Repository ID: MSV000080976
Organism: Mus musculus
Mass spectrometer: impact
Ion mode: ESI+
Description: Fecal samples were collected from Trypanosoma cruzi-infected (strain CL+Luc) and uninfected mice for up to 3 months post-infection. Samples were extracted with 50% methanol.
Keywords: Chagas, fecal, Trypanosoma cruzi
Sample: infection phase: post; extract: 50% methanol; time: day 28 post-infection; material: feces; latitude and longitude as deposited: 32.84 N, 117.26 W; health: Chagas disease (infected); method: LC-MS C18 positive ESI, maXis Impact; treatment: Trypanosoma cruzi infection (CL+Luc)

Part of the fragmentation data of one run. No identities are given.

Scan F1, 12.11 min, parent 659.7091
115.0798 620
117.0955 671
419.2668 611
453.2928 628
511.3351 969
554.3749 745
583.3911 662
656.1919 924
656.4393 999
656.6923 822

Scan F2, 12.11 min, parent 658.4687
133.0903 266
175.1365 285
389.2514 268
467.3094 294
511.3397 277
655.9397 621
656.1946 999
656.4362 513
656.6912 249
656.9442 256

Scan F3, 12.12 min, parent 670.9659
117.0951 989
233.1780 537
417.2650 645
467.3083 687
496.3281 592
511.3360 591
555.3687 610
577.3824 558
667.4368 593
669.4338 999

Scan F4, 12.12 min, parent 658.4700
117.0959 651
157.1265 501
475.3113 480
504.3310 660
525.3470 515
533.3495 628
655.9376 999
656.1931 964
656.4415 831
656.6896 552

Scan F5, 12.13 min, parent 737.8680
117.0961 820
175.1362 672
389.2533 703
438.2897 943
447.2947 999
467.3130 965
496.3329 780
505.3372 898
563.3777 643
679.4626 833

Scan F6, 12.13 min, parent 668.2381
117.0960 282
438.2900 325
439.2881 353
447.2900 358
468.2998 344
525.3530 289
665.9567 818
666.2070 947
666.4620 999
666.7095 520

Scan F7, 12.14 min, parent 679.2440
117.0952 614
409.2697 480
431.2830 410
438.2949 386
496.3321 415
659.4435 587
659.6996 999
659.9421 674
660.1995 569
677.4083 813

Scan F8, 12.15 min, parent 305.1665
80.9535 323
91.0592 503
212.2423 786
303.1416 999

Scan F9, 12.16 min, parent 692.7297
389.2532 703
409.2697 623
438.2894 850
467.3118 999
467.8110 737
496.3298 957
525.3540 995
554.3746 628
583.3943 639
679.4617 612

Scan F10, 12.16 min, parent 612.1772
87.0496 743
216.9255 874
388.2507 912
389.2508 999
409.7711 905
431.2830 725
467.3086 818
467.8103 824
489.3243 718
525.3535 993

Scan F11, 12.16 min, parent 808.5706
117.0950 747
157.1263 710
175.1362 744
438.2910 914
446.2870 732
467.3108 769
475.3064 999
504.3277 814
533.3486 898
562.3740 702

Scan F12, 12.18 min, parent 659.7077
117.0956 952
438.2936 678
447.2935 649
467.3091 668
482.3164 999
489.3231 767
511.3348 658
540.3550 732
569.3799 839
598.4060 716

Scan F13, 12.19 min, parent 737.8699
117.0953 999
409.2703 643
438.2905 782
447.2935 804
467.3115 835
496.3301 680
505.3347 717
525.3541 585
563.3763 643
621.4195 659

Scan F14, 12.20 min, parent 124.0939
83.0657 284
105.0496 52
106.0699 83
107.0676 129
121.0925 85
122.1007 242
124.0912 999

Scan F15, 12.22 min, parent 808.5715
117.0950 816
157.1275 825
417.2691 729
438.2878 815
446.2881 975
447.2941 743
475.3105 781
496.3341 813
504.3312 999
591.3961 672

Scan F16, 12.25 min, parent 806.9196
99.0864 500
115.0795 384
117.0955 999
157.1253 544
175.1379 447
447.2997 393
475.3076 353
533.3528 408
679.4592 342
737.5026 415
